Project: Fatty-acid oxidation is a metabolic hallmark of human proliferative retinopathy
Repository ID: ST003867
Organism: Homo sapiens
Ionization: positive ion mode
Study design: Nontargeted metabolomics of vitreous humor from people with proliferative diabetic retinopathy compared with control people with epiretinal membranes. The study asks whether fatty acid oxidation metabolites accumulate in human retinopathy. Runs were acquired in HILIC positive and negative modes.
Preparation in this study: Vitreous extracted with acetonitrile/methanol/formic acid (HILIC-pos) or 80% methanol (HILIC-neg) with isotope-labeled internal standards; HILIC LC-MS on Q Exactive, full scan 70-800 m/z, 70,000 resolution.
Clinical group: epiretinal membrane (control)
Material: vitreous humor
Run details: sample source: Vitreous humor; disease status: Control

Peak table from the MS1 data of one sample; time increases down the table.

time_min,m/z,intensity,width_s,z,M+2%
8.38,137.071,1.1e6,4,1,-
8.38,155.062,9.7e5,4,1,-
8.38,217.107,6.4e5,5,-,-
8.38,149.023,6.4e5,7,-,-
8.38,416.198,5.0e5,4,1,-
8.38,438.179,4.4e5,4,1,-
8.38,329.092,4.2e5,3,1,-
8.38,192.014,3.1e5,4,-,-
8.38,155.056,2.8e5,3,-,-
8.38,137.045,1.6e5,5,-,-
8.38,341.048,1.3e5,4,-,-
8.38,286.125,1.3e5,4,-,-
8.38,482.143,1.2e5,3,-,-
8.38,115.050,1.0e5,5,-,-
8.38,323.084,9.9e4,3,-,-
8.38,125.096,9.5e4,5,-,-
8.38,119.086,8.4e4,18,-,-
8.38,216.096,7.8e4,5,-,-
8.38,678.336,6.9e4,3,-,-
8.39,177.075,1.1e5,5,-,-
8.39,171.030,1.1e5,5,-,-
8.39,547.267,1.0e5,4,-,-
8.39,339.047,7.8e4,4,-,-
8.39,343.043,7.8e4,2,-,-
8.41,143.959,6.6e5,6,-,-
8.41,125.090,4.2e5,8,-,-
8.41,198.085,3.5e5,4,-,-
8.41,105.104,2.2e5,5,-,-
8.41,113.071,7.3e4,4,-,-
8.41,255.984,7.2e4,5,-,-
8.41,363.253,7.0e4,18,-,-
8.42,125.986,5.5e5,20,-,-
8.42,139.988,1.0e6,5,-,-
8.42,159.076,8.6e5,5,1,-
8.42,176.103,7.7e5,4,1,-
8.42,240.102,2.1e5,4,1,-
8.42,220.067,2.0e5,5,-,-
8.43,142.948,8.7e4,6,-,-
8.44,216.063,1.0e5,5,-,-
8.45,249.173,1.6e5,12,-,-
8.45,100.112,1.4e5,40,-,-
8.46,276.144,6.4e5,5,1,-
8.46,217.107,5.4e5,2,-,-
8.46,123.117,8.2e4,7,-,-
8.46,116.107,7.2e4,8,-,-
8.47,141.983,5.7e5,5,-,-
8.47,129.052,1.2e5,11,-,-
8.48,181.988,6.5e5,13,-,-
8.48,445.288,1.3e5,5,2,-
8.48,182.079,8.7e4,4,-,-
8.49,160.097,3.5e5,5,-,-
8.49,198.053,1.2e5,5,-,-
8.49,189.123,7.1e4,5,-,-
8.49,217.107,6.5e5,3,-,-
8.49,266.152,7.2e4,12,-,-
8.49,153.091,6.7e4,13,-,-
8.50,140.962,5.4e5,15,1,-
8.50,157.084,1.3e5,12,-,-
8.51,306.895,1.8e5,10,-,-
8.52,100.510,9.1e4,7,-,-
8.52,238.907,8.4e4,9,-,-
8.53,217.107,6.5e5,5,-,-
8.53,125.972,2.9e5,9,-,-
8.53,115.964,2.4e5,9,-,-
8.53,116.972,1.7e5,9,-,-
8.53,116.952,1.0e5,9,-,-
8.53,117.980,8.3e4,9,-,-
8.53,214.084,8.3e4,7,-,-
8.53,117.960,7.9e4,8,-,-
8.54,161.970,5.1e5,9,1,38
8.54,99.512,2.4e5,9,-,-
8.54,127.968,1.1e5,9,-,-
8.54,156.991,9.3e4,8,-,-
8.55,111.020,5.5e5,8,-,-
8.55,228.008,1.9e5,8,-,-
8.55,220.069,1.4e5,5,-,-
8.55,180.077,1.3e5,4,-,-
8.55,144.989,8.7e4,9,-,-
8.55,190.978,7.7e4,6,-,-
8.55,308.890,7.3e4,9,-,-
8.55,188.979,2.8e5,9,-,-
8.55,114.956,2.7e5,9,-,-
8.55,276.119,2.5e5,5,1,-
8.55,182.022,1.8e5,8,-,-
8.55,110.071,1.7e5,4,-,-
8.55,152.082,1.3e5,4,-,-
8.55,98.961,1.1e5,9,-,-
8.55,131.534,1.1e5,6,-,-
8.55,156.077,9.6e4,5,-,-
8.55,304.921,8.4e4,5,-,-
8.55,199.084,8.2e4,3,-,-
8.56,226.012,4.8e5,8,-,-
8.56,147.952,1.1e5,9,-,-
8.56,187.981,9.0e4,8,-,-
8.56,184.018,8.3e4,8,-,-
8.57,112.018,2.4e5,8,-,-
8.57,181.014,1.7e5,8,-,-
8.58,185.983,8.4e4,8,-,-
8.59,118.065,5.8e5,35,-,-
8.60,104.071,3.2e5,4,-,-
8.60,161.038,8.0e4,6,-,-
8.61,144.982,1.0e6,17,-,-
8.61,141.000,7.9e5,17,-,-
8.61,94.545,1.5e5,3,-,-
8.62,217.107,6.0e5,6,-,-
8.62,214.095,1.0e5,14,-,-
8.62,257.939,4.3e5,6,1,31
8.62,124.041,4.1e5,2,-,-
8.62,275.950,1.0e5,5,-,-
8.62,318.937,7.0e4,3,-,-
8.63,206.140,3.8e5,9,1,-
8.63,298.966,2.7e5,6,-,-
8.63,307.122,2.6e5,4,1,-
8.63,193.065,2.3e5,6,-,-
8.63,300.961,1.1e5,5,-,-
8.63,239.016,9.5e4,3,-,-
8.63,214.084,8.2e4,6,-,-
8.63,364.930,7.3e4,3,-,-
8.64,95.044,9.8e5,3,-,-
8.64,94.547,7.7e5,5,-,-
8.64,83.536,7.0e5,5,-,-
8.64,73.532,4.8e5,2,-,-
8.64,218.984,3.0e5,4,1,27
8.64,255.939,1.7e5,6,-,-
8.64,165.051,1.4e5,6,-,-
8.64,203.007,1.3e5,8,-,-
8.64,296.966,1.2e5,5,-,-
8.64,384.926,1.1e5,4,-,-
8.64,382.941,1.0e5,5,-,-
8.64,71.029,8.7e4,5,-,-
8.64,332.964,8.4e4,4,-,-
8.64,282.980,7.7e4,2,-,-
8.64,383.929,7.6e4,2,-,-
8.65,224.990,1.2e6,4,1,15
8.65,309.974,9.4e5,4,1,36
8.65,268.948,7.9e5,4,1,38
8.65,83.037,7.2e5,5,-,-
8.65,286.959,6.2e5,4,-,-
8.65,200.973,4.4e5,5,-,-
8.65,83.039,3.8e5,5,-,-
8.65,268.014,3.6e5,4,1,-
8.65,355.980,3.5e5,4,1,41
8.65,83.015,3.4e5,5,-,-
8.65,100.024,3.4e5,6,-,-
8.65,277.073,3.0e5,5,-,-
8.65,250.950,2.7e5,5,1,32
8.65,314.953,2.3e5,5,1,57
8.65,424.956,2.2e5,3,-,-
8.65,378.996,2.2e5,5,-,-
8.65,287.959,2.1e5,4,-,-
8.65,151.246,1.6e5,6,-,-
8.65,91.542,1.5e5,5,-,-
8.65,95.047,1.4e5,5,-,-
8.65,237.021,1.3e5,3,-,-
8.65,245.995,1.3e5,4,-,-
8.65,111.006,1.2e5,6,-,-
8.65,202.970,1.1e5,5,-,-
8.65,258.964,9.6e4,4,-,-
8.65,115.059,9.4e4,4,-,-
8.65,150.826,9.3e4,6,-,-
8.65,74.530,9.1e4,3,-,-
8.65,293.047,9.0e4,7,-,-
8.65,115.557,8.6e4,4,-,-
8.65,184.960,7.9e4,3,-,-
8.65,168.565,7.9e4,5,-,-
8.65,127.075,7.6e4,16,-,-
8.66,94.545,1.2e6,5,-,-
8.66,291.976,6.7e5,6,1,28
8.66,255.091,6.4e5,4,1,-
8.66,337.969,6.2e5,4,1,39
8.66,114.558,4.6e5,5,-,-
8.66,423.955,3.7e5,4,-,-
8.66,240.953,3.7e5,4,-,-
8.66,170.047,3.2e5,6,-,-
8.66,146.030,3.2e5,6,1,21
8.66,166.086,3.1e5,47,-,-
8.66,182.962,2.6e5,5,-,-
8.66,400.939,2.6e5,3,-,-
8.66,288.956,2.4e5,4,1,23
8.66,425.952,2.3e5,4,1,-
8.66,269.011,2.0e5,5,-,-
8.66,323.091,1.6e5,5,-,-
8.66,382.928,1.5e5,4,-,-
8.66,327.985,1.5e5,4,-,-
8.66,296.943,1.5e5,4,-,-
8.66,402.936,1.3e5,4,1,-
8.66,201.974,1.2e5,4,-,-
8.66,380.994,1.1e5,3,-,-
8.66,468.914,1.1e5,3,-,-
8.66,95.545,1.0e5,3,-,-
8.66,155.030,1.0e5,6,-,-
8.66,405.957,9.9e4,5,-,-
8.66,395.960,9.0e4,4,1,-
8.66,463.935,7.9e4,2,-,-
8.66,283.977,7.7e4,3,-,-
8.66,143.048,7.7e4,3,-,-
8.67,146.980,5.2e5,63,-,-
8.67,73.532,5.2e5,2,-,-
8.67,268.960,3.9e5,6,1,-
8.67,141.051,3.2e5,6,-,-
8.67,281.980,1.5e5,4,-,-
8.67,401.939,1.3e5,4,-,-
8.67,379.997,1.0e5,4,-,-
8.67,103.050,9.0e4,3,-,-
8.67,74.032,8.5e4,4,-,-
8.67,155.037,8.2e4,4,-,-
8.67,469.915,7.9e4,3,-,-
8.68,164.067,4.4e5,6,1,15
8.68,227.984,9.6e4,5,-,-
8.68,295.969,8.6e4,7,-,-
8.68,99.080,7.0e4,14,-,-
8.68,214.085,7.0e4,10,-,-
8.69,83.060,6.5e5,33,-,-
8.69,163.123,4.8e5,5,-,-
8.69,124.042,4.4e5,4,-,-
8.69,371.101,1.1e5,8,-,-
8.69,280.993,1.0e5,2,-,-
8.69,119.069,7.1e4,3,-,-
8.69,141.006,7.0e4,7,-,-
8.69,262.129,2.5e5,5,1,-
8.69,73.532,2.1e5,4,-,-
8.69,197.041,1.1e5,4,-,-
8.69,262.165,8.8e4,5,-,-
8.70,144.102,2.9e5,5,-,-
8.70,130.069,2.8e5,4,-,-
8.70,467.301,8.2e4,5,-,-
8.71,318.937,8.0e4,5,-,-
8.73,130.086,6.5e5,5,1,-
8.73,146.092,7.7e4,3,-,-
8.74,217.107,5.9e5,10,-,-
8.74,203.139,8.9e4,5,-,-
8.74,214.095,8.9e4,11,-,-
8.75,266.928,1.4e5,3,-,-
8.75,307.954,9.8e4,3,-,-
8.75,284.938,7.6e4,3,-,-
8.76,166.053,1.2e5,6,-,-
8.76,239.967,1.1e6,5,1,13
8.76,280.993,5.3e5,4,1,13
8.76,125.984,3.5e5,4,-,-
8.76,257.977,3.3e5,4,1,-
8.76,198.940,2.3e5,5,1,18
8.76,346.908,7.5e4,5,-,-
8.77,144.982,1.1e6,7,-,-
8.77,81.521,7.3e5,2,-,-
8.77,74.060,3.3e5,19,-,-
8.77,216.951,2.2e5,5,-,-
8.77,369.924,1.4e5,4,-,-
8.77,240.967,1.3e5,4,-,-
8.77,173.079,9.1e4,9,-,-
8.77,232.890,8.3e4,4,-,-
8.77,458.856,8.1e4,4,-,-
8.78,111.039,7.8e5,3,-,-
8.78,330.170,4.0e5,5,2,-
8.78,157.084,1.7e5,30,-,-
8.78,266.152,1.3e5,14,-,-
8.78,328.898,1.0e5,5,-,-
8.79,362.886,5.8e5,6,-,-
8.79,193.974,3.8e5,12,-,-
8.79,218.910,3.5e5,7,-,-
8.79,394.858,2.1e5,12,-,-
8.79,129.052,1.6e5,29,-,-
8.79,339.069,1.6e5,7,-,-
8.79,298.042,1.3e5,8,-,-
8.79,236.921,1.1e5,5,-,-
8.79,230.890,9.3e4,5,-,-
8.79,162.007,7.9e4,9,-,-
8.79,230.186,7.2e4,4,-,-
8.79,478.826,7.1e4,4,-,-
8.80,81.521,1.1e6,2,-,-
8.80,385.902,1.1e6,5,1,-
8.80,171.006,9.4e5,8,1,-
8.80,99.531,7.7e5,8,-,-
8.80,474.834,5.6e5,6,1,-
8.80,79.018,4.7e5,7,-,-
8.80,259.937,4.0e5,5,-,-
8.80,102.535,3.4e5,7,-,-
8.80,88.953,3.1e5,8,-,-
8.80,323.932,3.1e5,13,-,-
8.80,102.970,2.8e5,8,-,-
8.80,97.991,2.7e5,8,-,-
8.80,126.983,2.4e5,7,-,-
8.80,412.863,2.4e5,10,-,-
8.80,133.976,1.7e5,6,-,-
8.80,403.912,1.4e5,4,-,-
8.80,515.860,1.2e5,6,-,-
8.80,218.984,1.2e5,6,-,-
8.80,139.018,1.1e5,8,-,-
8.80,277.948,9.8e4,5,-,-
8.80,542.820,9.5e4,7,-,-
8.80,316.053,8.2e4,8,-,-
8.80,140.002,8.0e4,5,-,-
8.80,194.115,8.0e4,9,-,-
8.80,186.185,7.5e4,8,-,-
8.80,176.554,7.0e4,4,-,-
8.81,185.023,1.1e6,8,1,-
8.81,282.905,9.7e5,15,-,-
8.81,70.013,3.6e5,7,-,-
8.81,168.010,2.9e5,6,-,-
8.81,91.028,2.6e5,7,-,-
8.81,250.939,2.1e5,6,-,-
8.81,250.178,1.5e5,34,-,-
8.81,147.990,1.4e5,6,-,-
8.81,128.982,1.1e5,7,-,-
8.81,426.929,1.0e5,5,-,-
8.81,348.869,9.8e4,5,-,-
8.81,492.844,9.7e4,5,-,-
8.81,188.062,9.7e4,6,-,-
8.81,175.003,9.7e4,7,-,-
8.81,524.816,8.3e4,7,-,-
8.81,102.532,8.1e4,4,-,-
8.81,141.091,6.9e4,6,-,-
8.81,167.258,6.9e4,7,-,-
8.82,152.947,7.5e5,13,-,-
8.82,112.978,2.1e5,7,-,-
8.82,300.916,2.1e5,13,-,-
8.82,123.049,1.7e5,8,-,-
8.82,604.791,1.6e5,6,-,-
8.82,173.081,1.0e5,35,-,-
8.82,389.895,7.7e4,5,-,-
8.82,151.112,6.9e4,19,-,-
8.83,271.917,1.6e5,12,-,-
8.83,177.958,1.3e5,10,-,-
8.83,172.133,1.2e5,9,-,-
8.83,92.522,1.1e5,8,-,-
8.83,300.964,9.5e4,5,-,-
8.83,214.084,8.4e4,9,-,-
8.83,101.060,7.7e4,13,-,-
8.83,125.948,7.3e4,5,-,-
8.83,429.240,6.8e4,7,-,-
8.83,145.050,3.8e5,5,-,-
8.83,205.120,2.0e5,5,-,-
8.83,242.079,1.8e5,6,-,-
8.83,154.005,1.3e5,7,-,-
8.83,82.022,7.4e4,6,-,-
8.84,226.105,3.8e5,5,1,-
8.84,111.541,8.6e4,5,-,-
8.84,88.023,7.9e4,4,-,-
8.84,453.889,7.9e4,9,-,-
8.85,153.066,8.1e4,3,-,-
8.85,104.030,7.8e4,7,-,-
8.86,478.810,8.6e4,5,-,-
8.86,204.131,8.2e4,4,-,-
8.87,214.084,7.6e4,5,-,-
8.87,119.086,7.4e4,18,-,-
8.88,262.165,5.2e5,4,1,-
8.90,144.982,1.0e6,4,-,-
8.90,146.118,5.6e5,2,-,-
8.93,141.000,7.2e5,14,-,-
8.93,214.085,6.9e4,7,-,-
8.94,118.065,5.7e5,9,-,-
8.94,74.060,3.7e5,51,-,-
8.94,214.084,1.0e5,13,-,-
8.94,416.840,7.8e4,12,-,-
8.94,165.114,7.7e4,6,-,-
8.95,229.130,7.1e4,5,-,-
8.96,141.066,4.5e5,4,1,-
8.96,167.017,8.7e4,5,-,-
8.97,138.055,1.0e6,4,1,-
8.97,123.092,7.1e5,4,1,4
8.97,83.060,5.0e5,6,-,-
8.97,141.001,7.1e5,3,-,-
8.98,217.107,6.5e5,14,-,-
8.98,248.149,1.5e5,5,-,-
8.99,162.108,5.2e5,5,-,-
8.99,162.107,3.0e5,4,-,-
9.00,123.092,7.9e5,4,-,-
9.00,149.023,6.6e5,38,-,-
9.01,184.094,5.6e5,5,1,-
9.01,350.893,3.0e5,20,-,-
9.01,353.220,2.3e5,8,-,-
9.01,200.068,2.0e5,6,-,-
9.01,418.880,8.3e4,18,-,-
9.02,162.347,1.8e5,6,-,-
9.02,102.091,1.2e5,2,-,-
9.02,121.966,7.5e4,10,-,-
9.02,230.140,7.1e4,13,-,-
9.03,144.982,9.3e5,2,-,-
9.03,161.879,1.1e5,6,-,-
9.03,125.021,9.6e4,6,-,-
9.03,102.034,4.9e5,5,1,-
9.03,188.128,2.3e5,6,-,-
9.04,279.191,8.7e4,4,-,-
9.04,301.173,7.0e4,2,-,-
9.05,536.166,1.4e5,440,-,-
9.05,162.119,1.4e5,3,-,-
9.06,257.147,9.0e5,3,1,-
9.06,119.083,2.9e5,5,-,-
9.06,235.165,7.2e4,3,-,-
9.08,157.046,8.7e4,3,-,-
9.10,144.982,1.1e6,5,-,-
9.10,163.119,7.3e4,3,-,-
9.12,288.922,2.9e5,16,-,-
9.14,144.982,1.1e6,19,-,-
9.14,114.091,7.1e5,9,-,-
9.15,83.060,5.0e5,17,-,-
9.15,220.935,2.2e5,20,-,-
9.15,226.952,6.7e4,9,-,-
9.17,265.177,8.0e4,9,-,-
9.20,217.107,6.4e5,10,-,-
9.20,90.977,1.2e5,16,-,-
